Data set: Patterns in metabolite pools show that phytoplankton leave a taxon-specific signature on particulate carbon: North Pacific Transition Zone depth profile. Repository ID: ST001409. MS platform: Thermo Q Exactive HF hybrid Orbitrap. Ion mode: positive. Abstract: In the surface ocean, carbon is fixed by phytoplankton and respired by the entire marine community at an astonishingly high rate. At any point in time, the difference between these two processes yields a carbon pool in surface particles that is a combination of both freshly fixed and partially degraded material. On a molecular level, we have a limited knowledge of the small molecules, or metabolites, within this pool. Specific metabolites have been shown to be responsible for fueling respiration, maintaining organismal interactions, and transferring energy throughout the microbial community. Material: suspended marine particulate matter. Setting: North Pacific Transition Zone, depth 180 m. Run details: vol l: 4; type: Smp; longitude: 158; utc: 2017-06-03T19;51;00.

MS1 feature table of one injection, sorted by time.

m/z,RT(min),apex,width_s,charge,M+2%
176.118,9.62,3.1e4,9,-,-
112.100,9.62,2.8e4,10,-,-
155.107,9.62,2.7e4,8,-,-
141.000,9.62,2.7e4,16,-,-
439.211,9.64,4.9e4,66,-,-
229.122,9.64,4.5e4,11,-,-
232.137,9.64,3.4e4,18,-,-
212.322,9.64,3.2e4,37,-,-
211.097,9.64,3.1e4,14,-,-
184.108,9.64,2.9e4,5,-,-
123.117,9.64,2.5e4,7,-,-
136.022,9.66,4.3e4,143,-,-
212.258,9.66,3.7e4,8,-,-
243.134,9.66,2.9e4,5,-,-
128.107,9.66,2.9e4,16,-,-
159.076,9.67,3.6e4,44,-,-
222.149,9.67,3.4e4,33,-,-
158.027,9.67,2.8e4,10,-,-
279.019,9.67,2.6e4,13,-,-
211.867,9.69,3.5e4,78,-,-
191.128,9.69,3.5e4,31,-,-
167.107,9.69,2.8e4,20,-,-
252.144,9.69,2.7e4,12,-,-
143.155,9.69,2.6e4,5,-,-
203.103,9.69,2.5e4,7,-,-
176.128,9.70,8.4e4,15,-,-
162.043,9.70,4.7e4,98,-,-
216.095,9.70,3.3e4,18,-,-
153.139,9.70,2.9e4,71,-,-
225.131,9.70,2.8e4,14,-,-
380.173,9.70,2.7e4,19,-,-
195.121,9.72,8.2e4,97,-,-
151.062,9.72,3.3e4,17,-,-
84.058,9.73,8.2e4,172,-,-
155.118,9.73,3.3e4,7,-,-
158.092,9.73,2.6e4,5,-,-
91.055,9.75,7.7e4,160,-,-
89.035,9.75,5.0e4,17,-,-
132.495,9.75,4.6e4,21,-,-
149.071,9.75,3.9e4,18,-,-
